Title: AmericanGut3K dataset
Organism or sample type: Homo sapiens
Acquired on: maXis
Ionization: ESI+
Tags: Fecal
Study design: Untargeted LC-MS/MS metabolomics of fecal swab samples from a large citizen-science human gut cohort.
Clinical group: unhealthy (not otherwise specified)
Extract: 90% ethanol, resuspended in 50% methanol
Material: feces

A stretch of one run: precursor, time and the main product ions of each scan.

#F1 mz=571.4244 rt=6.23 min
strong (>30%): 227.199
medium (5-30%): 228.203 553.395 571.424
weak (<5%): 89.058 133.085 177.110 554.397

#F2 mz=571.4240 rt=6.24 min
strong (>30%): 227.199
medium (5-30%): 228.203 553.395 571.424
weak (<5%): 89.059 133.085 554.399

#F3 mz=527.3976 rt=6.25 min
strong (>30%): 227.199
medium (5-30%): 228.203 509.368
weak (<5%): 89.059 133.085 177.111 510.372 527.396

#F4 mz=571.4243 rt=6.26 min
strong (>30%): 227.200
medium (5-30%): 228.203 553.394 571.424
weak (<5%): 89.059 133.084 177.111 554.397

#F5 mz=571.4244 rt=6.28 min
strong (>30%): 227.200
medium (5-30%): 228.203 553.394 571.423
weak (<5%): 89.059 133.084 554.396

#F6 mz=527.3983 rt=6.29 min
strong (>30%): 227.199
medium (5-30%): 228.203 509.368
weak (<5%): 89.059 133.084 510.372 527.399

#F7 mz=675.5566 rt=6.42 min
strong (>30%): 283.262
medium (5-30%): 247.240 265.250 266.256 284.266 357.277 673.435
weak (<5%): 89.058 133.084 135.115 139.111 143.106 149.130 153.127 163.147 213.184 375.286 672.429

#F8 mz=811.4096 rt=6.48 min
strong (>30%): 811.410
medium (5-30%): 511.300 571.325 631.348 691.370 692.372 751.390 752.391 809.429 809.513
weak (<5%): 161.135 632.356 749.407 750.410 753.395 807.539 808.421 808.512

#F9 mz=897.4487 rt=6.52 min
strong (>30%): 897.447
medium (5-30%): 537.321 597.337 657.362 717.373 777.400 835.449 837.431 838.429 893.466 893.583 894.585 895.466
weak (<5%): 335.271 596.368 656.384 658.361 894.460

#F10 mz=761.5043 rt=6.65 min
strong (>30%): 761.505
weak (<5%): 89.060 133.089 161.128 177.112 308.268 326.278 332.267 463.260 525.319 585.337 645.355 705.381 706.397 757.557 758.559 759.477 759.979

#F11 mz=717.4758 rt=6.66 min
strong (>30%): 717.478
weak (<5%): 89.058 131.085 133.086 147.082 149.093 184.071 227.197 231.179 283.247 343.265 419.218 451.238 643.363 706.456 714.471 715.432 715.484

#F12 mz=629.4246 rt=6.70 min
strong (>30%): 629.424
weak (<5%): 89.056 105.067 124.080 133.082 135.118 227.198 228.201 232.131 255.232 375.290 557.178 571.330 617.373 626.399 626.483 627.342 627.386

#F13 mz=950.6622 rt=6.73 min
strong (>30%): 255.230 950.666
medium (5-30%): 89.057 133.085 256.234
weak (<5%): 177.110 227.201 299.254 331.263 397.270 451.318 596.372 655.378 775.420 895.468 947.580 947.659 948.599

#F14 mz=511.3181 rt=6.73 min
strong (>30%): 255.231 511.317
medium (5-30%): 89.057 133.084 177.163 227.197 253.213 256.233 491.369
weak (<5%): 144.073 177.108 188.096 223.165 395.236 455.359 508.294 509.326 509.360

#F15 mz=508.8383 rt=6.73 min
strong (>30%): 255.230
medium (5-30%): 89.059 133.083 188.100 256.233 491.374 500.325 507.292
weak (<5%): 95.085 142.028 147.117 177.115 221.142 279.237 387.241 449.292 493.377 506.318

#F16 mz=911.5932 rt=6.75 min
strong (>30%): 911.594
medium (5-30%): 255.232 907.641
weak (<5%): 89.059 133.083 177.109 256.234 257.241 683.385 849.424 908.648 909.449 909.554 909.646

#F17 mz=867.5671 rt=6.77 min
strong (>30%): 867.567
medium (5-30%): 255.231 863.614
weak (<5%): 89.060 133.085 256.233 257.238 639.362 864.534 864.614 865.624

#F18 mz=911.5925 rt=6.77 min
strong (>30%): 911.593
medium (5-30%): 255.232 256.234 907.639
weak (<5%): 89.059 133.085 147.115 177.109 683.380 684.392 908.641 909.445 909.640

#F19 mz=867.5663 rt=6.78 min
strong (>30%): 867.567
medium (5-30%): 255.230 863.615
weak (<5%): 89.059 133.085 177.110 256.234 257.237 639.348 864.620 865.617

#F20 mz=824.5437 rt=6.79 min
strong (>30%): 824.543
weak (<5%): 255.229 256.234 595.330 820.589

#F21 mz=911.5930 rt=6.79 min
strong (>30%): 911.594
medium (5-30%): 255.230 256.233 907.640
weak (<5%): 89.059 133.084 159.096 177.109 257.237 669.369 683.375 849.430 890.605 907.444 908.549 908.640 909.447 909.643

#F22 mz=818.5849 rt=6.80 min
strong (>30%): 255.231 818.584
medium (5-30%): 89.059 133.084 256.235
weak (<5%): 177.110 801.559 802.558

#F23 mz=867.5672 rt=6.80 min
strong (>30%): 867.568
medium (5-30%): 255.231 256.233 863.616
weak (<5%): 89.059 133.084 257.238 864.615 865.628

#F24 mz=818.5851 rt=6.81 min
strong (>30%): 255.231 818.584
medium (5-30%): 89.059 133.084 256.234 801.557
weak (<5%): 177.110 299.257

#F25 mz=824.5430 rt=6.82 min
strong (>30%): 824.543
weak (<5%): 255.231 256.234 257.236 595.328 820.591

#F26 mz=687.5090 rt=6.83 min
strong (>30%): 255.231
medium (5-30%): 133.084 256.234 669.479 687.508
weak (<5%): 89.059 177.111 670.483

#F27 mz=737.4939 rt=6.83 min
strong (>30%): 735.487
medium (5-30%): 737.495

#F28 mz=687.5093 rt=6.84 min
strong (>30%): 255.231
medium (5-30%): 133.085 256.234 669.480 687.510
weak (<5%): 89.059 177.111 670.482

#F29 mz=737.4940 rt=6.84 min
strong (>30%): 735.488
medium (5-30%): 737.495

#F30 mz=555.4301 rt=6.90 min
strong (>30%): 255.231
medium (5-30%): 256.234 537.400 555.432
weak (<5%): 133.085 257.238 538.402

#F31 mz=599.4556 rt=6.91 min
strong (>30%): 255.231
medium (5-30%): 256.234 581.425 599.455
weak (<5%): 89.059 133.084 257.237 582.429

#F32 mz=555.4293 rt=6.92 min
strong (>30%): 255.231
medium (5-30%): 256.234 537.400 555.431
weak (<5%): 89.059 133.084 538.403

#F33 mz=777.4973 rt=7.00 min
strong (>30%): 777.500
medium (5-30%): 171.137 172.140 773.545
weak (<5%): 133.084 184.071 481.326 537.355 541.357 601.377 633.380 634.387 661.395 721.411 722.431 774.545 775.489 775.553

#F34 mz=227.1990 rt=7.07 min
strong (>30%): 227.200
medium (5-30%): 210.111 213.129

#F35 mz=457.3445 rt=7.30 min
strong (>30%): 457.350
medium (5-30%): 165.089 307.260 441.331
weak (<5%): 80.053 95.087 110.106 123.115 155.098 177.178 203.140 239.115 245.234 273.227 290.264 308.260 413.342 455.310

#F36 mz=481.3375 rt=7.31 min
strong (>30%): 89.059 283.262 479.336
medium (5-30%): 87.041 133.087 155.099 177.110 265.160 284.265
weak (<5%): 102.070 114.135 117.095 124.083 208.170 251.118 283.174 397.243 461.373

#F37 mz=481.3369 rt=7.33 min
strong (>30%): 283.262 479.334
medium (5-30%): 89.059 133.084 177.109 284.265
weak (<5%): 85.100 90.064 95.085 109.099 134.087 155.101 196.907 219.120 265.164 269.247

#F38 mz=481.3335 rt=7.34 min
strong (>30%): 89.058 283.263
medium (5-30%): 133.085 177.111 284.265 285.265 479.333
weak (<5%): 87.041 90.065 95.086 134.090 135.086 171.136 199.124 221.135 239.234 283.178 479.392

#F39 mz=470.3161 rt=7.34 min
strong (>30%): 283.262 284.265 470.319
medium (5-30%): 83.087 95.084 102.067 109.101 133.085 177.121 203.254 209.113 210.115 239.230 423.366 450.390 452.404 467.248 468.368

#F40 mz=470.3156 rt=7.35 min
strong (>30%): 283.262 470.314
medium (5-30%): 89.058 95.084 133.083 177.110 239.237 284.263 351.207
weak (<5%): 81.069 109.100 117.091 119.082 144.075 240.239 349.212 352.215 421.250

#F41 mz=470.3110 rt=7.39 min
strong (>30%): 283.263
medium (5-30%): 89.057 123.117 133.086 137.134 161.131 199.169 284.268 322.310
weak (<5%): 83.087 95.084 166.084 177.119 198.086 206.102 239.226 443.266 449.358

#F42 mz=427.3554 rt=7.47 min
strong (>30%): 165.089 427.358
medium (5-30%): 149.093 166.094 177.085 191.107 203.103 203.141 207.168 219.139 371.288 425.288
weak (<5%): 81.068 97.098 121.068 137.130 151.075 366.171

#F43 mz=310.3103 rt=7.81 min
strong (>30%): 81.071 83.049 95.086 99.045 111.100 127.111 129.071 157.106 171.119 173.091 184.861 186.130 196.093 201.160 215.160 268.302 271.270 293.283

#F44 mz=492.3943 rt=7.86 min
strong (>30%): 89.059 171.137 297.279 311.292
medium (5-30%): 80.054 87.045 95.084 117.093 133.085 146.087 177.113 199.169 227.199 298.281 312.298 489.519 490.317 490.392

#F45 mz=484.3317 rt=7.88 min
strong (>30%): 311.293 312.300
medium (5-30%): 87.042 109.102 210.116 267.272 367.322 481.347 482.358 482.399
weak (<5%): 127.110 131.072 143.110 175.092 206.117 297.251 438.023 471.301

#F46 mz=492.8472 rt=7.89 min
strong (>30%): 311.292
medium (5-30%): 89.058 133.086 171.133 177.111 221.136 297.280 312.297
weak (<5%): 87.043 97.100 131.066 183.176 199.168 200.171 207.215 227.199 265.165 267.269

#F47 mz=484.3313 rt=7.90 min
strong (>30%): 311.294
medium (5-30%): 89.061 109.100 133.084 210.115 227.203 267.264 311.262 312.301 481.276 481.348
weak (<5%): 83.086 85.101 95.082 171.139 229.210 313.301 375.195

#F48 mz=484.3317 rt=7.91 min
strong (>30%): 311.294
medium (5-30%): 89.058 133.084 312.298 313.295 481.347 482.394
weak (<5%): 83.085 85.101 95.082 111.112 166.093 173.151 177.110 267.270 311.251 464.406 481.266

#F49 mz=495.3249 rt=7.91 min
strong (>30%): 311.293 495.323
medium (5-30%): 89.059 133.085 221.137 312.297 313.298
weak (<5%): 83.086 85.101 87.043 131.069 171.133 177.108 199.167 265.163 354.224 477.853 493.356

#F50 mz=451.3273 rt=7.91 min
strong (>30%): 89.058 133.084 311.294 312.295
medium (5-30%): 123.117 131.069 171.139 172.147 177.110 183.171 221.135 227.196 236.234 267.265 402.168 449.350
weak (<5%): 85.029 409.346

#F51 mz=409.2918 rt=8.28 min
strong (>30%): 409.292
medium (5-30%): 97.100 137.131 407.269
weak (<5%): 83.083 109.100 116.063 161.135 170.101 191.149 221.076 233.152 237.161 243.180 258.196 291.299 293.293 407.325

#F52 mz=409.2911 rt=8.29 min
strong (>30%): 409.288
medium (5-30%): 83.084 107.086 109.098 151.076 249.259 407.326
weak (<5%): 159.113 161.055 161.099 171.138 189.133 267.168 268.179 291.299 317.284 389.342 407.261

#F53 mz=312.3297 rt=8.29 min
strong (>30%): 312.326
medium (5-30%): 131.083
weak (<5%): 93.069 105.064 121.063 130.121 133.099 148.015 252.081 268.228 296.228 309.980 310.296

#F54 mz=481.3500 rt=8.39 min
strong (>30%): 481.351
medium (5-30%): 81.072 107.083 123.116 133.100 135.118 264.266 273.228 311.223 359.302 364.316 464.270 479.330 479.408
weak (<5%): 117.089 263.256 265.258 462.330

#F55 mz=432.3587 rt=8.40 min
strong (>30%): 164.081 191.105 432.360
medium (5-30%): 98.982 151.073 152.081 163.109 165.088 166.089 176.081 189.093 192.111 203.112 283.262 325.313 326.314 414.355 430.376

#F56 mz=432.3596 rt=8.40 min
strong (>30%): 98.983 164.082 191.105 432.359
medium (5-30%): 109.104 135.079 151.073 152.080 189.089 192.109 414.343 415.355
weak (<5%): 116.993 157.096 165.084 191.060 203.107 217.116

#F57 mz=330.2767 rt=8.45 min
strong (>30%): 330.280
medium (5-30%): 105.041 109.045 119.082 124.117 136.118 151.149 214.122 215.174 299.225 314.252 315.257
weak (<5%): 121.098 134.099 310.314

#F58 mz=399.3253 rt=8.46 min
strong (>30%): 399.328
medium (5-30%): 79.053 109.100 111.117 121.065 123.116 131.083 137.133 159.117 171.116 175.108 185.123 204.185 245.229 255.178 301.286 304.814 353.228

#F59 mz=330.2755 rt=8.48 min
strong (>30%): 330.279
medium (5-30%): 149.130 202.123 229.147 230.163 246.186 268.299 300.242 314.249 315.257 316.245 328.152
weak (<5%): 232.772

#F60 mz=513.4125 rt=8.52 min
strong (>30%): 513.413
medium (5-30%): 511.362
weak (<5%): 82.946 117.088 127.963 133.088 175.134 228.199 233.167 235.237 243.148 261.216 319.333 363.212 369.360 436.017 510.539 511.558

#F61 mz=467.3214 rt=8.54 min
strong (>30%): 107.071 133.087 209.225 212.202 228.200 242.204 250.250 251.265 279.262 446.361 447.370 447.410 448.415 450.420 464.380 465.355
medium (5-30%): 234.070 242.150

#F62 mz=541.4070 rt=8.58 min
strong (>30%): 541.409
weak (<5%): 97.064 101.071 116.066 136.021 142.823 207.790 224.109 279.266 283.261 300.297 308.187 329.960 538.407 538.546 538.835 539.044 539.389

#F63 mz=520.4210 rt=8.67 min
strong (>30%): 311.293
medium (5-30%): 227.197 312.294 313.303
weak (<5%): 131.067 199.166 283.259 497.344 520.417

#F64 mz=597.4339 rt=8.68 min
strong (>30%): 597.434
weak (<5%): 117.089 173.152 339.324 577.469 594.489

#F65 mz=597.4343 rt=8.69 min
strong (>30%): 597.434
weak (<5%): 339.325

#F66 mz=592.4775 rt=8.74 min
strong (>30%): 171.137 199.168 227.199 255.232 592.480
medium (5-30%): 115.109 117.090 172.140 175.132 200.170 228.202 233.175 256.231 311.294
weak (<5%): 157.119 173.152 575.459 590.488

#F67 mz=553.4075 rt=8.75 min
strong (>30%): 553.408
weak (<5%): 149.131 199.167 200.171 227.196 311.295 534.503 550.462 551.460

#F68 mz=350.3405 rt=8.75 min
strong (>30%): 350.343
weak (<5%): 95.088 121.097 219.790 292.294 333.278

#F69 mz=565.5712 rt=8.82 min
strong (>30%): 282.278 310.310 565.566
medium (5-30%): 87.045 108.083 137.091 149.139 186.120 281.288 283.273 299.306 300.284 309.328 311.310 312.318 327.339 563.407 563.528

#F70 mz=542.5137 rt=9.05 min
strong (>30%): 524.505 542.515
medium (5-30%): 87.043 97.102 117.090 123.115 238.248 252.267 253.268 256.265 270.276 347.367 506.494 507.497 523.423 523.474 525.510 540.538

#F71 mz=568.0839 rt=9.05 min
strong (>30%): 282.279 310.311 565.567 566.571
medium (5-30%): 117.090 175.130 233.174 281.292 283.280 299.303 309.324 311.311 312.321 327.337 328.343
weak (<5%): 133.102 146.110 566.441

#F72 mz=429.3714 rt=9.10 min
strong (>30%): 165.091 429.374
medium (5-30%): 149.094 163.111 177.089 205.121 219.137 233.153 427.299
weak (<5%): 135.079 166.096 189.127 191.102 192.110 201.160 215.143 247.166 401.344

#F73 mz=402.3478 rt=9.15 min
strong (>30%): 402.347
medium (5-30%): 136.050 137.059 138.063 150.067 163.072 177.091
weak (<5%): 108.862 121.063 137.989 139.080 178.093 191.106 192.111 205.125 239.249 399.225 400.341

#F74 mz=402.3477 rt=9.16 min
strong (>30%): 137.058 177.089 402.349
medium (5-30%): 136.051 138.065 150.065
weak (<5%): 109.064 109.101 117.951 121.063 149.058 151.073 163.072 178.096 191.104 192.112 382.329 400.345
